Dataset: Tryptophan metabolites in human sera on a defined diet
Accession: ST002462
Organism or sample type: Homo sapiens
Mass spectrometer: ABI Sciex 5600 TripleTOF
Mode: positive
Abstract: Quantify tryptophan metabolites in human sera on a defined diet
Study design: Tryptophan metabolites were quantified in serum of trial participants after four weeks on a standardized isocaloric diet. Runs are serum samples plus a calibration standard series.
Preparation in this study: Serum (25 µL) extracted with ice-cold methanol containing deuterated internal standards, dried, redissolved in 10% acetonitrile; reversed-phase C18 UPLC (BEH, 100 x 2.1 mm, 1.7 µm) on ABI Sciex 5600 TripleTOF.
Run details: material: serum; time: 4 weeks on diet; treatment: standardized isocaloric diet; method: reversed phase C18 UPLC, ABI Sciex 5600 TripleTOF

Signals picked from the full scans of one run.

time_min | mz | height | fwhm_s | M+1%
12.34 | 486.425 | 2.6e2 | 16 | -
12.34 | 308.257 | 2.3e2 | 34 | -
12.34 | 393.346 | 2.2e2 | 25 | -
12.34 | 469.396 | 2.1e2 | 14 | -
12.34 | 395.377 | 2.0e2 | 28 | -
12.34 | 327.116 | 1.2e2 | 46 | -
12.34 | 79.027 | 1.1e2 | 18 | -
12.38 | 491.380 | 8.4e2 | 16 | 41
12.38 | 124.976 | 8.1e2 | 21 | -
12.38 | 186.078 | 7.5e2 | 25 | -
12.38 | 447.313 | 7.3e2 | 18 | -
12.38 | 335.165 | 6.6e2 | 64 | -
12.38 | 365.237 | 5.9e2 | 11 | -
12.38 | 251.210 | 5.9e2 | 11 | -
12.38 | 236.193 | 5.3e2 | 39 | -
12.38 | 215.150 | 4.8e2 | 11 | -
12.38 | 425.365 | 4.8e2 | 18 | -
12.38 | 126.972 | 4.4e2 | 39 | -
12.38 | 305.195 | 4.4e2 | 28 | -
12.38 | 325.200 | 4.3e2 | 11 | -
12.38 | 395.214 | 4.3e2 | 14 | -
12.38 | 117.945 | 4.2e2 | 14 | -
12.38 | 341.135 | 4.0e2 | 53 | -
12.38 | 213.132 | 3.8e2 | 9 | -
12.38 | 220.205 | 3.7e2 | 21 | -
12.38 | 153.106 | 3.4e2 | 11 | -
12.38 | 333.205 | 3.3e2 | 23 | -
12.38 | 395.253 | 3.1e2 | 32 | -
12.38 | 496.402 | 3.1e2 | 12 | -
12.38 | 335.222 | 3.0e2 | 32 | -
12.38 | 175.166 | 3.0e2 | 14 | -
12.38 | 205.108 | 3.0e2 | 120 | -
12.38 | 309.241 | 2.8e2 | 30 | -
12.38 | 145.944 | 2.7e2 | 21 | -
12.38 | 311.183 | 2.6e2 | 41 | -
12.38 | 221.141 | 2.6e2 | 14 | -
12.38 | 99.977 | 2.5e2 | 46 | -
12.38 | 195.158 | 2.4e2 | 16 | -
12.38 | 97.962 | 2.4e2 | 21 | -
12.38 | 343.252 | 2.4e2 | 14 | -
12.38 | 140.082 | 2.3e2 | 46 | -
12.38 | 123.110 | 2.3e2 | 60 | -
12.38 | 128.965 | 2.2e2 | 18 | -
12.38 | 123.091 | 2.1e2 | 34 | -
12.38 | 293.243 | 1.8e2 | 21 | -
12.38 | 209.139 | 1.7e2 | 11 | -
12.38 | 197.174 | 1.7e2 | 16 | -
12.38 | 169.103 | 1.6e2 | 16 | -
12.38 | 222.173 | 1.5e2 | 25 | -
12.38 | 375.260 | 1.5e2 | 28 | -
12.38 | 70.996 | 1.2e2 | 32 | -
12.38 | 278.241 | 1.1e2 | 28 | -
12.42 | 312.290 | 8.4e2 | 30 | 25
12.42 | 355.305 | 8.3e2 | 9 | -
12.42 | 171.119 | 7.9e2 | 14 | -
12.42 | 213.171 | 6.5e2 | 16 | -
12.42 | 414.319 | 3.1e2 | 21 | -
12.42 | 179.125 | 2.7e2 | 51 | -
12.42 | 242.312 | 2.4e2 | 18 | -
12.42 | 84.051 | 1.1e2 | 39 | -
12.50 | 349.236 | 5.0e2 | 44 | -
12.50 | 373.266 | 4.7e2 | 16 | -
12.50 | 207.196 | 3.7e2 | 16 | -
12.50 | 225.208 | 3.4e2 | 21 | -
12.50 | 189.184 | 1.9e2 | 14 | -
12.50 | 179.161 | 1.2e2 | 16 | -
12.50 | 149.108 | 9.4e1 | 18 | -
12.57 | 223.193 | 4.4e2 | 25 | -
12.57 | 153.142 | 4.1e2 | 23 | -
12.57 | 91.061 | 1.7e2 | 67 | -
12.57 | 147.130 | 1.3e2 | 18 | -
12.57 | 151.126 | 1.2e2 | 28 | -
12.65 | 309.204 | 4.9e2 | 23 | -
12.65 | 55.011 | 3.2e2 | 60 | -
12.65 | 114.101 | 3.2e2 | 78 | -
12.65 | 239.116 | 2.5e2 | 53 | -
12.65 | 353.231 | 1.8e2 | 16 | -
12.73 | 124.098 | 5.6e2 | 39 | -
12.73 | 80.055 | 5.3e2 | 39 | -
12.73 | 352.288 | 5.2e2 | 30 | -
12.73 | 53.016 | 4.2e2 | 48 | -
12.73 | 328.286 | 3.5e2 | 11 | -
12.73 | 441.298 | 3.1e2 | 18 | -
12.73 | 368.285 | 3.0e2 | 34 | -
12.73 | 69.998 | 2.9e2 | 51 | -
12.73 | 348.256 | 2.6e2 | 16 | -
12.73 | 84.003 | 2.1e2 | 74 | -
12.73 | 269.278 | 1.5e2 | 30 | -
12.73 | 251.265 | 1.1e2 | 21 | -
12.77 | 389.302 | 8.7e2 | 18 | 27
12.77 | 478.358 | 7.8e2 | 11 | -
12.77 | 98.969 | 7.5e2 | 16 | -
12.77 | 199.118 | 6.8e2 | 14 | -
12.77 | 108.090 | 5.7e2 | 25 | -
12.77 | 193.180 | 5.2e2 | 14 | -
12.77 | 462.337 | 4.3e2 | 32 | -
12.77 | 185.133 | 3.7e2 | 9 | -
12.77 | 377.786 | 3.4e2 | 28 | -
12.77 | 371.146 | 3.3e2 | 14 | -
12.77 | 253.209 | 3.1e2 | 30 | -
12.77 | 194.137 | 3.1e2 | 14 | -
12.77 | 277.250 | 3.1e2 | 28 | -
12.77 | 193.143 | 2.8e2 | 16 | -
12.77 | 435.330 | 2.6e2 | 21 | -
12.77 | 207.159 | 2.5e2 | 14 | -
12.77 | 136.125 | 2.3e2 | 67 | -
12.77 | 267.225 | 2.0e2 | 32 | -
12.77 | 395.249 | 2.0e2 | 18 | -
12.77 | 94.073 | 1.1e2 | 32 | -
12.80 | 324.329 | 8.0e2 | 18 | -
12.80 | 181.141 | 4.5e2 | 16 | -
12.80 | 252.261 | 4.1e2 | 16 | -
12.80 | 265.211 | 2.9e2 | 23 | -
12.80 | 69.049 | 2.7e2 | 97 | -
12.80 | 251.193 | 1.9e2 | 18 | -
12.80 | 199.190 | 1.5e2 | 11 | -
12.80 | 367.341 | 1.5e2 | 9 | -
12.84 | 239.192 | 2.5e2 | 11 | -
12.88 | 439.382 | 5.5e2 | 14 | -
12.88 | 456.410 | 4.8e2 | 16 | -
12.88 | 333.246 | 4.0e2 | 9 | -
12.88 | 181.104 | 3.8e2 | 11 | -
12.88 | 280.297 | 2.7e2 | 28 | -
12.88 | 393.267 | 2.6e2 | 30 | -
12.92 | 401.352 | 8.7e2 | 9 | -
12.92 | 455.319 | 7.9e2 | 7 | -
12.92 | 395.350 | 6.7e2 | 16 | -
12.92 | 495.320 | 6.0e2 | 9 | -
12.92 | 483.413 | 5.4e2 | 9 | -
12.92 | 478.386 | 4.6e2 | 7 | -
12.92 | 409.271 | 3.4e2 | 30 | -
12.92 | 214.204 | 2.7e2 | 25 | -
12.92 | 293.207 | 2.7e2 | 25 | -
12.92 | 379.792 | 2.6e2 | 57 | -
12.92 | 197.174 | 2.5e2 | 28 | -
12.92 | 385.230 | 2.3e2 | 23 | -
12.92 | 241.279 | 2.2e2 | 34 | -
12.92 | 229.223 | 1.9e2 | 14 | -
12.92 | 353.341 | 1.7e2 | 32 | -
12.92 | 321.285 | 1.7e2 | 37 | -
12.92 | 169.102 | 1.7e2 | 18 | -
12.92 | 187.080 | 1.6e2 | 25 | -
12.92 | 179.162 | 1.2e2 | 28 | -
12.96 | 370.302 | 7.2e2 | 14 | 39
12.96 | 366.272 | 6.6e2 | 16 | -
12.96 | 380.293 | 5.9e2 | 9 | -
12.96 | 351.255 | 5.7e2 | 9 | 37
12.96 | 305.194 | 4.7e2 | 48 | -
12.96 | 332.259 | 4.2e2 | 32 | -
12.96 | 395.375 | 4.0e2 | 14 | -
12.96 | 433.384 | 3.9e2 | 14 | -
12.96 | 353.276 | 2.7e2 | 18 | -
12.96 | 436.837 | 2.2e2 | 14 | -
12.96 | 183.157 | 2.0e2 | 14 | -
12.96 | 237.134 | 1.8e2 | 28 | -
13.00 | 292.260 | 7.7e2 | 25 | -
13.00 | 209.214 | 7.1e2 | 12 | -
13.00 | 217.129 | 6.9e2 | 28 | -
13.00 | 234.116 | 6.0e2 | 11 | -
13.00 | 268.259 | 5.7e2 | 16 | -
13.00 | 251.229 | 5.3e2 | 9 | -
13.00 | 317.209 | 4.8e2 | 25 | -
13.00 | 396.289 | 4.2e2 | 14 | -
13.00 | 350.336 | 4.2e2 | 55 | -
13.00 | 235.195 | 4.1e2 | 30 | -
13.00 | 173.097 | 4.0e2 | 11 | -
13.00 | 377.272 | 4.0e2 | 16 | -
13.00 | 263.194 | 3.8e2 | 16 | -
13.00 | 276.263 | 3.7e2 | 9 | -
13.00 | 403.407 | 3.3e2 | 11 | -
13.00 | 150.142 | 3.2e2 | 46 | -
13.00 | 153.142 | 2.9e2 | 21 | -
13.00 | 130.062 | 2.8e2 | 67 | -
13.00 | 213.135 | 2.5e2 | 9 | -
13.00 | 319.226 | 2.3e2 | 78 | -
13.00 | 149.107 | 2.3e2 | 14 | -
13.00 | 151.127 | 2.1e2 | 41 | -
13.00 | 95.093 | 2.0e2 | 28 | -
13.00 | 203.200 | 1.9e2 | 16 | -
13.00 | 188.074 | 1.8e2 | 60 | -
13.00 | 270.309 | 1.3e2 | 21 | -
13.03 | 125.107 | 4.9e2 | 18 | -
13.03 | 135.129 | 4.7e2 | 12 | -
13.03 | 425.269 | 4.4e2 | 21 | -
13.03 | 494.386 | 3.6e2 | 16 | -
13.03 | 221.213 | 3.4e2 | 12 | -
13.07 | 372.389 | 4.2e2 | 12 | -
13.11 | 291.191 | 7.5e2 | 11 | -
13.11 | 290.243 | 7.3e2 | 16 | -
13.11 | 279.264 | 5.3e2 | 32 | -
13.11 | 365.275 | 2.9e2 | 46 | -
13.11 | 265.209 | 2.9e2 | 39 | -
13.11 | 464.344 | 2.2e2 | 34 | -
13.11 | 299.178 | 1.7e2 | 32 | -
13.11 | 368.385 | 1.4e2 | 9 | -
13.11 | 237.208 | 1.3e2 | 18 | -
13.15 | 249.212 | 8.9e2 | 11 | -
13.15 | 254.276 | 4.8e2 | 25 | -
13.15 | 423.286 | 4.7e2 | 21 | -
13.15 | 227.226 | 4.0e2 | 9 | -
